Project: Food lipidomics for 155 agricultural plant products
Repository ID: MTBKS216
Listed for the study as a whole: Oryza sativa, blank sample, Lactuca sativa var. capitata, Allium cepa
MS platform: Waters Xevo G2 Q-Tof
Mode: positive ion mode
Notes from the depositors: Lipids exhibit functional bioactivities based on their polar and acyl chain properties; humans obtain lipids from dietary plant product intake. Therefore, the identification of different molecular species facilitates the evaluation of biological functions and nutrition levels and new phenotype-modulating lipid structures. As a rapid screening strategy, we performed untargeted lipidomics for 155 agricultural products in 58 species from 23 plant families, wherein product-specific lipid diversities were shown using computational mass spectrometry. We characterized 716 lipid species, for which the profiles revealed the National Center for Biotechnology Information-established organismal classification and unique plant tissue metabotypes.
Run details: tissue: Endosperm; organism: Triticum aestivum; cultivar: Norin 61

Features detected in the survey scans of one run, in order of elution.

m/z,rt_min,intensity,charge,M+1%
302.191,0.15,5.8e2,-,-
170.129,0.16,1.6e3,-,-
185.114,0.16,1.2e3,-,-
255.162,0.16,1.0e3,-,-
187.095,0.16,8.9e2,-,-
274.169,0.16,7.9e2,-,-
139.051,0.17,1.1e3,-,-
205.079,0.17,1.0e3,-,-
199.137,0.17,7.6e2,-,-
199.098,0.17,6.8e2,-,-
228.133,0.17,6.1e2,-,-
304.168,0.17,5.9e2,-,-
267.126,0.18,1.1e3,-,-
391.283,0.18,7.9e2,-,-
271.187,0.18,1.1e3,-,-
215.125,0.18,6.3e2,-,-
253.140,0.19,1.0e3,-,-
129.103,0.19,7.8e2,-,-
179.104,0.19,5.9e2,-,-
244.155,0.19,1.1e3,-,-
262.163,0.20,9.9e2,-,-
211.093,0.20,9.4e2,-,-
246.169,0.20,8.4e2,-,-
169.124,0.20,6.3e2,-,-
213.149,0.20,8.0e2,-,-
181.123,0.20,6.5e2,-,-
255.158,0.20,1.3e3,-,-
225.114,0.20,9.2e2,-,-
245.139,0.20,9.1e2,-,-
274.174,0.21,1.0e3,-,-
391.281,0.21,7.5e2,-,-
125.099,0.21,7.3e2,-,-
229.146,0.21,1.7e3,-,-
197.113,0.21,1.3e3,-,-
260.151,0.21,1.2e3,-,-
209.117,0.21,8.6e2,-,-
103.956,0.21,6.7e2,-,-
111.082,0.21,6.3e2,-,-
243.117,0.21,5.9e2,-,-
209.076,0.22,6.0e2,-,-
255.068,0.23,8.7e2,-,-
185.115,0.23,8.6e2,-,-
199.169,0.23,8.0e2,-,-
223.090,0.23,6.4e2,-,-
283.095,0.24,1.2e3,-,-
540.317,0.24,1.0e3,-,-
239.130,0.25,1.2e3,-,-
239.165,0.25,8.9e2,-,-
265.104,0.25,7.0e2,-,-
274.165,0.25,6.8e2,-,-
170.088,0.25,6.6e2,-,-
134.118,0.26,1.8e3,-,-
301.142,0.26,1.6e3,-,-
170.081,0.26,1.3e3,-,-
305.160,0.26,1.3e3,-,-
227.201,0.26,1.2e3,-,-
317.116,0.26,1.2e3,-,-
267.157,0.26,1.1e3,-,-
223.134,0.26,9.4e2,-,-
267.120,0.26,8.8e2,-,-
251.129,0.26,8.6e2,-,-
271.152,0.26,6.9e2,-,-
215.127,0.28,1.2e3,-,-
251.187,0.28,1.2e3,-,-
269.139,0.28,1.0e3,-,-
173.083,0.28,6.9e2,-,-
253.179,0.28,6.7e2,-,-
174.151,0.28,6.6e2,-,-
133.086,0.28,6.5e2,-,-
203.056,0.28,6.3e2,-,-
107.070,0.29,1.1e3,-,-
269.245,0.29,1.1e3,-,-
117.091,0.29,1.1e3,-,-
283.155,0.29,9.3e2,-,-
155.069,0.29,7.1e2,-,-
114.091,0.29,6.9e2,-,-
381.082,0.29,6.9e2,-,-
175.058,0.30,9.1e2,-,-
188.072,0.30,7.5e2,-,-
253.106,0.30,7.3e2,-,-
135.103,0.30,1.8e3,-,-
193.145,0.30,1.6e3,-,-
311.187,0.30,1.2e3,-,-
195.101,0.30,1.1e3,-,-
169.123,0.31,1.1e3,-,-
136.062,0.31,1.0e3,-,-
265.115,0.31,9.7e2,-,-
181.124,0.31,9.0e2,-,-
229.141,0.33,1.7e3,-,-
211.095,0.33,1.6e3,-,-
185.118,0.33,1.5e3,-,-
271.159,0.33,8.8e2,-,-
199.095,0.33,7.3e2,-,-
165.090,0.33,6.2e2,-,-
213.115,0.34,1.4e3,-,-
207.159,0.34,1.4e3,-,-
239.159,0.34,8.8e2,-,-
227.198,0.34,7.6e2,-,-
181.085,0.34,7.2e2,-,-
272.153,0.34,7.0e2,-,-
209.155,0.34,6.3e2,-,-
163.134,0.34,1.7e3,-,-
195.122,0.34,1.0e3,-,-
187.099,0.34,7.1e2,-,-
265.203,0.34,7.0e2,-,-
146.060,0.34,6.6e2,-,-
248.154,0.34,6.3e2,-,-
262.167,0.35,9.2e2,-,-
179.107,0.35,8.6e2,-,-
101.061,0.35,8.3e2,-,-
127.077,0.35,6.5e2,-,-
323.189,0.35,5.8e2,-,-
227.163,0.35,1.0e3,-,-
185.082,0.35,8.4e2,-,-
181.121,0.35,7.9e2,-,-
255.199,0.35,7.0e2,-,-
183.141,0.35,6.4e2,-,-
263.165,0.35,5.8e2,-,-
109.102,0.36,1.1e3,-,-
239.126,0.36,9.5e2,-,-
274.164,0.36,9.1e2,-,-
304.173,0.36,6.7e2,-,-
244.194,0.36,6.7e2,-,-
201.115,0.36,9.6e2,-,-
187.131,0.36,9.5e2,-,-
251.126,0.36,7.6e2,-,-
226.182,0.37,1.6e3,-,-
215.131,0.37,1.0e3,-,-
193.126,0.37,6.9e2,-,-
139.049,0.38,1.1e3,-,-
267.150,0.38,1.1e3,-,-
311.185,0.38,8.1e2,-,-
246.144,0.38,7.4e2,-,-
255.192,0.38,7.3e2,-,-
199.133,0.38,6.0e2,-,-
155.108,0.38,1.6e3,-,-
209.116,0.38,1.3e3,-,-
269.174,0.38,1.2e3,-,-
225.110,0.38,1.2e3,-,-
214.181,0.38,7.3e2,-,-
182.193,0.38,6.7e2,-,-
246.171,0.39,1.3e3,-,-
170.132,0.39,1.3e3,-,-
149.019,0.39,1.2e3,-,-
241.147,0.39,1.0e3,-,-
239.161,0.39,8.7e2,-,-
272.148,0.39,7.3e2,-,-
229.145,0.39,1.3e3,-,-
391.282,0.39,7.1e2,-,-
309.207,0.39,6.2e2,-,-
333.263,0.40,1.3e3,-,-
244.154,0.40,1.2e3,-,-
157.096,0.40,7.5e2,-,-
220.158,0.40,6.9e2,-,-
255.160,0.41,1.3e3,-,-
251.186,0.41,9.9e2,-,-
151.097,0.41,6.6e2,-,-
288.180,0.41,1.5e3,-,-
195.136,0.41,1.1e3,-,-
255.123,0.42,9.7e2,-,-
243.125,0.42,6.3e2,-,-
318.190,0.42,6.0e2,-,-
215.126,0.42,7.6e2,-,-
235.165,0.42,6.3e2,-,-
151.099,0.42,5.8e2,-,-
267.159,0.43,9.2e2,-,-
251.166,0.43,8.4e2,-,-
248.156,0.43,6.5e2,-,-
229.200,0.44,1.5e3,-,-
211.099,0.44,1.1e3,-,-
239.165,0.44,7.9e2,-,-
211.170,0.44,7.9e2,-,-
187.097,0.44,7.3e2,-,-
193.141,0.44,6.8e2,-,-
121.102,0.44,6.2e2,-,-
288.184,0.44,1.1e3,-,-
244.189,0.44,9.1e2,-,-
271.155,0.44,7.1e2,-,-
256.154,0.44,1.4e3,-,-
171.104,0.44,1.1e3,-,-
269.170,0.44,9.7e2,-,-
215.162,0.44,8.6e2,-,-
269.250,0.44,7.5e2,-,-
246.173,0.45,1.4e3,-,-
239.129,0.45,1.3e3,-,-
139.052,0.45,9.4e2,-,-
260.150,0.45,1.4e3,-,-
195.131,0.45,1.4e3,-,-
225.112,0.45,1.1e3,-,-
177.053,0.45,1.1e3,-,-
137.095,0.45,1.1e3,-,-
113.059,0.45,1.0e3,-,-
193.123,0.45,9.1e2,-,-
197.153,0.45,8.7e2,-,-
213.148,0.46,1.2e3,-,-
285.162,0.46,8.1e2,-,-
223.096,0.46,8.0e2,-,-
253.180,0.46,7.1e2,-,-
267.120,0.46,6.1e2,-,-
295.223,0.46,5.9e2,-,-
